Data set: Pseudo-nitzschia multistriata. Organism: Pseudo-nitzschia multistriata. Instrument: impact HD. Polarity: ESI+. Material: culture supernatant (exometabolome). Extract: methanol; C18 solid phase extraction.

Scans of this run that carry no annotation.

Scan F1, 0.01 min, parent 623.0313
TALL | 540.0031,623.0315
MEDIUM | 393.9609,455.9806,475.9888,477.9829,558.0149
SHORT | 289.9259,331.9398,351.9478,413.9684,415.9637,457.9761,541.0051

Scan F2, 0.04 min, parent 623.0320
TALL | 540.0028,623.0322
MEDIUM | 393.9605,455.9820,475.9888,477.9836,558.0145
SHORT | 289.9260,331.9411,351.9473,413.9683,415.9635,457.9765,541.0079

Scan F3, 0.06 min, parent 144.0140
TALL | 112.9906
MEDIUM | 111.9821,144.0148
SHORT | 72.8885,80.0067,85.9741,126.0007

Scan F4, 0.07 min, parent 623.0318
TALL | 540.0029,623.0320
MEDIUM | 393.9598,475.9875,477.9837,558.0140
SHORT | 289.9269,331.9400,351.9468,413.9670,415.9636,455.9804,457.9767,541.0051

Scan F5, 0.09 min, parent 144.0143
TALL | 112.9907
MEDIUM | 111.9826,126.0002,144.0138
SHORT | 70.9461,96.9656,98.9838,113.9951,121.9279

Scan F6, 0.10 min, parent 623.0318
TALL | 540.0034,623.0319
MEDIUM | 393.9610,455.9808,475.9879,477.9837,558.0135
SHORT | 289.9263,331.9402,351.9477,413.9693,415.9648,457.9773,541.0056

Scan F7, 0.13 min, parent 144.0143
TALL | 112.9910
MEDIUM | 111.9838,125.9995,144.0135
SHORT | 113.9762,113.9992,115.0150,138.9816

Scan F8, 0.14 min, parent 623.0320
TALL | 540.0033,623.0322
MEDIUM | 393.9606,455.9803,475.9880,477.9837,558.0148
SHORT | 289.9249,331.9394,351.9475,413.9684,415.9645,457.9777,541.0065

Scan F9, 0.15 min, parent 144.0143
TALL | 112.9908
MEDIUM | 111.9820,126.0016,144.0145
SHORT | 80.0047,85.9738

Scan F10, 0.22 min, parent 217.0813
TALL | 84.9152,194.9222
MEDIUM | 112.8839,130.8968,140.8840,148.9116,158.8973,166.9231,176.9094
SHORT | 98.9330,102.9294,116.9477,120.9445,212.9322

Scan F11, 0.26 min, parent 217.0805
TALL | 217.0815
MEDIUM | 84.9147,98.9341,116.9480,134.9612,148.9792,158.8965,168.0722,176.9103,194.9228
SHORT | 112.9517,130.8966,130.9661,148.9101

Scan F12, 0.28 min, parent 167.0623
TALL | 80.9994,84.9152
MEDIUM | 102.9291,122.0343,139.0636
SHORT | 82.0024,120.9437,138.9573,167.0628

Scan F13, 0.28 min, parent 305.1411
TALL | 305.1418
SHORT | 84.9149,98.9338,110.0325,123.0423,124.0498,158.8975,160.0116,194.9228,220.9399,235.0825,250.9205,264.9333,303.1286

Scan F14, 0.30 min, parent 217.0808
TALL | 98.9336,116.9481,134.9616,148.9795,168.0723,217.0810
MEDIUM | 84.9153,112.9527,114.0526,130.9659,150.0591,152.9751,166.9929,198.0869

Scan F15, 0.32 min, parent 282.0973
TALL | 123.0421,124.0496
MEDIUM | 110.0319,253.0917
SHORT | 82.0073,122.0343,125.0536,137.0475,144.0145,204.0877,221.1161,223.0776

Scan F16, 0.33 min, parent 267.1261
TALL | 122.0341,123.0418
MEDIUM | 80.9992,124.0490,209.1155,237.1135,239.1295,267.1268
SHORT | 110.0320,139.0632,150.0334,167.0627,174.0735,221.1161

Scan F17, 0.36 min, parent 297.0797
TALL | 106.9583,122.0344
MEDIUM | 101.9961,123.0409,130.9805,148.0100
SHORT | 72.9625,80.9991,84.9656,108.9547,112.9672,150.0278,179.9855,188.0918

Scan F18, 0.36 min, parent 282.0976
TALL | 123.0421,124.0497
MEDIUM | 110.0317,221.1167,253.0923
SHORT | 122.0333,125.0520,137.0470,139.0637,144.0148,204.0881,223.0783,249.1154

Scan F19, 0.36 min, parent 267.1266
TALL | 122.0339,123.0417
MEDIUM | 80.9994,124.0495,139.0632,209.1151,237.1134,239.1289,267.1282
SHORT | 82.0048,110.0313,174.0747,221.1170,249.1140

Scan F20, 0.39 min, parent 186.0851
TALL | 186.0852
MEDIUM | 82.0198
SHORT | 66.9928,83.0040,83.0223,85.0201,94.0219,100.0344,110.0579,116.9312,120.0440,138.0573,150.0603,168.0711

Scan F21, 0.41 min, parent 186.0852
TALL | 186.0852
MEDIUM | 82.0198
SHORT | 83.0043,83.0244,94.0224,100.0349,110.0569,120.0431,138.0568,150.0595

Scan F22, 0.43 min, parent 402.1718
TALL | 149.0495,167.0629
MEDIUM | 122.0341,139.0632
SHORT | 110.0317,114.9825,123.0403,144.0134,150.0530,154.0111,168.0649,253.0910,281.0889

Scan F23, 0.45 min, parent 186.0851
TALL | 186.0851
MEDIUM | 82.0199
SHORT | 66.9929,83.0042,83.0246,94.0231,100.0345,110.0566,120.0431,138.0573,150.0580,168.0717

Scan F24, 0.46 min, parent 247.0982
TALL | 160.0564,174.0736,202.0723,247.0988
MEDIUM | 133.0399,134.0349,161.0409,175.0725,219.1000
SHORT | 123.0418,159.0480,173.0656,184.0591,203.0728

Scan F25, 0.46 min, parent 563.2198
TALL | 123.0422,124.0498
MEDIUM | 110.0320,221.1160,253.0917,263.0770,264.0845,563.2204
SHORT | 122.0340,254.0982,265.0922,281.0892,283.1046,545.2067

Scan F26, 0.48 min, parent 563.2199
TALL | 123.0421,124.0499
MEDIUM | 110.0319,221.1169,253.0915,263.0777,264.0848,283.1038,563.2202
SHORT | 122.0341,265.0922,281.0891,282.0969,545.2086

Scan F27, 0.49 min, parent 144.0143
TALL | 112.9906
MEDIUM | 111.9828,126.0007,144.0140
SHORT | 80.0035,98.9856,113.9944,114.9867

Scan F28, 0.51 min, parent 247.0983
TALL | 160.0553,174.0736,202.0720,247.0988
MEDIUM | 123.0424,133.0403,161.0406,219.1001
SHORT | 134.0353,173.0660,175.0734,178.0694,184.0592,203.0736

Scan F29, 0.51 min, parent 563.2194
TALL | 123.0420,124.0496
MEDIUM | 110.0320,221.1161,253.0921,263.0773,264.0836,283.1054,563.2194
SHORT | 122.0347,249.1149,265.0916,281.0891,282.0966

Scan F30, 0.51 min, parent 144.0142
TALL | 112.9905
MEDIUM | 111.9824,126.0004,144.0143
SHORT | 80.0038,98.9847,113.9933

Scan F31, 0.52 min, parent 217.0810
TALL | 168.0723
MEDIUM | 123.0420,150.0590,198.0867,217.0807
SHORT | 80.9990,110.0314,122.0339,122.0593,138.0582,139.0642,140.0723,144.0128,169.0749

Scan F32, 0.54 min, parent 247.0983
TALL | 160.0556,174.0738,202.0722,247.0987
MEDIUM | 123.0420,133.0411,161.0404,219.1004
SHORT | 106.0256,134.0337,175.0737,178.0699,184.0594,203.0739

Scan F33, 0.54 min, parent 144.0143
TALL | 112.9902
MEDIUM | 111.9826,126.0008,144.0143
SHORT | 70.9465,98.9839,113.9934,114.9867

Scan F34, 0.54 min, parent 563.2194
TALL | 123.0419,124.0501
MEDIUM | 110.0317,221.1165,253.0912,263.0767,264.0842,563.2197
SHORT | 122.0333,254.0968,265.0928,281.0902,283.1039,545.2097

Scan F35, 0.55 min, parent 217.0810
TALL | 168.0721
MEDIUM | 150.0584,169.0763,198.0858,217.0813
SHORT | 110.0330,112.0339,122.0600,123.0426,130.0301,138.0572,140.0714,149.0480,150.9348

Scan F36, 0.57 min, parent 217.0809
TALL | 168.0721,198.0877,217.0813
MEDIUM | 123.0420,150.0592,169.0760
SHORT | 110.0313,112.9517,122.0311,138.0572,139.0638,140.0730,144.0155,150.9337

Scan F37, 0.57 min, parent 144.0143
TALL | 112.9904
MEDIUM | 111.9821,126.0004,144.0140
SHORT | 70.9471,113.9938,121.9304

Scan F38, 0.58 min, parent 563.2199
TALL | 123.0421,124.0498
MEDIUM | 110.0312,122.0336,221.1163,253.0915,263.0769,264.0853,281.0911,283.1052,563.2204
SHORT | 254.0986,265.0902,545.2111

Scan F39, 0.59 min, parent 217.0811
TALL | 217.0820
MEDIUM | 114.0523,123.0426,150.0605,168.0711
SHORT | 80.9974,94.0228,122.0328,132.9241,139.0614,144.0130,148.9774,167.0583,198.0856

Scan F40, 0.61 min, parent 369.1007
TALL | 128.0163,160.0123,174.0290
MEDIUM | 106.0259,113.9988,123.0428,147.0591,193.0706,279.1000
SHORT | 86.9826,99.9981,129.0184,161.0160,189.0413

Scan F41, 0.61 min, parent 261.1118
TALL | 232.0559,261.1116
MEDIUM | 199.0715,233.0632
SHORT | 123.0424,147.0459,149.0514,173.0612,191.0278,200.0797,217.0318,222.0444,231.0463,245.0651

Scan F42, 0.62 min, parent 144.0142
TALL | 112.9905
MEDIUM | 111.9826,126.0018,144.0146
SHORT | 70.9472,71.9543,96.9696,98.9852,113.9938,121.9297,127.0062

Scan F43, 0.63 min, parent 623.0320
TALL | 540.0031,623.0326
MEDIUM | 393.9606,455.9802,475.9881,477.9839,558.0149
SHORT | 331.9398,351.9481,413.9680,415.9650,457.9762,541.0070,559.0168

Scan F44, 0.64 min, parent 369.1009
TALL | 128.0169,160.0123
MEDIUM | 106.0259,113.9986,174.0293,193.0717,279.0998
SHORT | 86.9822,99.9975,107.0096,146.0292,189.0413,209.0466,254.0352

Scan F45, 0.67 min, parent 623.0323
TALL | 540.0030,623.0327
MEDIUM | 393.9621,475.9880,477.9843,558.0152
SHORT | 289.9266,331.9399,351.9468,413.9673,415.9635,455.9794,457.9764,541.0071

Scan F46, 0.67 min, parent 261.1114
TALL | 261.1122
SHORT | 91.0081,104.9921,114.9830,123.0421,157.0501,177.0165,181.0014,185.0666,189.0214,190.0151,200.0787,222.0475,232.0560

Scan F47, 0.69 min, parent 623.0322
TALL | 540.0025,623.0316
MEDIUM | 393.9615,455.9819,475.9875,477.9831,558.0139
SHORT | 331.9397,351.9483,353.9442,413.9684,415.9643,457.9760,541.0058

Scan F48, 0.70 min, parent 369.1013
TALL | 128.0164,160.0119
MEDIUM | 106.0253,113.9988,174.0290,193.0713
SHORT | 86.9820,99.9978,107.0087,129.0201,147.0589,175.0577,189.0420,279.1007

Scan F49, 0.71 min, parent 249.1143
TALL | 123.0421
SHORT | 80.9988,82.0070,122.0341,124.0459,160.0578,162.0675,174.0672,179.0247,202.0741,210.0440,219.1003,220.0504,249.1107

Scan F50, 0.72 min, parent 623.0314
TALL | 540.0026,623.0319
MEDIUM | 393.9613,455.9810,475.9884,477.9838,558.0140
SHORT | 289.9252,331.9406,351.9482,413.9683,415.9644,457.9777,541.0067

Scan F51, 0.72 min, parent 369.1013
TALL | 128.0173,160.0117,174.0293
MEDIUM | 106.0251,107.0090,113.9982,147.0582,193.0707,254.0358,279.0990
SHORT | 146.0295,151.0549,175.0596,189.0422

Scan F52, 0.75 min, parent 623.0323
TALL | 540.0034,623.0316
MEDIUM | 393.9612,455.9820,475.9881,477.9840,558.0156
SHORT | 289.9271,331.9403,351.9471,373.9536,413.9688,415.9637,541.0071

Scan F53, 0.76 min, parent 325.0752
TALL | 101.9953,106.9578,130.9810,148.0101
MEDIUM | 98.0187,106.0248,112.9664,116.0326,122.0341,128.0170,134.0255,144.0327,147.0567,207.9838

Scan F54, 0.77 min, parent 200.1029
TALL | 200.1028
MEDIUM | 96.0380,106.0246
SHORT | 91.0125,105.0049,114.0538,116.9485,118.9047,122.0219,124.0738,154.0345,176.9490,183.0643,198.0835

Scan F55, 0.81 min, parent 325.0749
TALL | 101.9959,106.9583,130.9805,148.0103
MEDIUM | 98.0189,112.9667,123.0421,126.0179,128.0162,144.0310,161.9739,174.0293,207.9857
SHORT | 157.0532

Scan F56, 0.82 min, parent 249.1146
TALL | 123.0424
MEDIUM | 122.0341
SHORT | 80.9978,82.0072,91.0104,114.0510,124.0467,160.0527,174.0756,179.0243,204.0878,210.0442,220.0534,249.1120

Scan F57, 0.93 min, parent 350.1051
TALL | 160.0114
MEDIUM | 113.9984
SHORT | 100.0348,115.0007,119.0475,122.0351,123.0431,141.9972,146.0253,157.0471,161.0148,162.0072,162.0601,191.0536

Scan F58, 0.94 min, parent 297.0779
TALL | 106.9583
MEDIUM | 101.9967,130.9812,148.0097
SHORT | 72.9633,84.9656,110.0316,112.9664,122.0358,123.0413,124.0485,132.9961,179.9877,281.0890

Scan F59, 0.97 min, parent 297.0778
TALL | 106.9581
MEDIUM | 72.9632,101.9961,130.9806,148.0093
SHORT | 108.9536,110.0318,112.9664,114.9812,122.0342,123.0421,150.0286,179.9861,253.0931

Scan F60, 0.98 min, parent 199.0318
TALL | 96.0389,106.0242,132.9232,150.9360
MEDIUM | 79.0085,90.9035,97.0215,98.9327,105.0289,124.9673,133.0277,168.9515,173.9520,194.9671
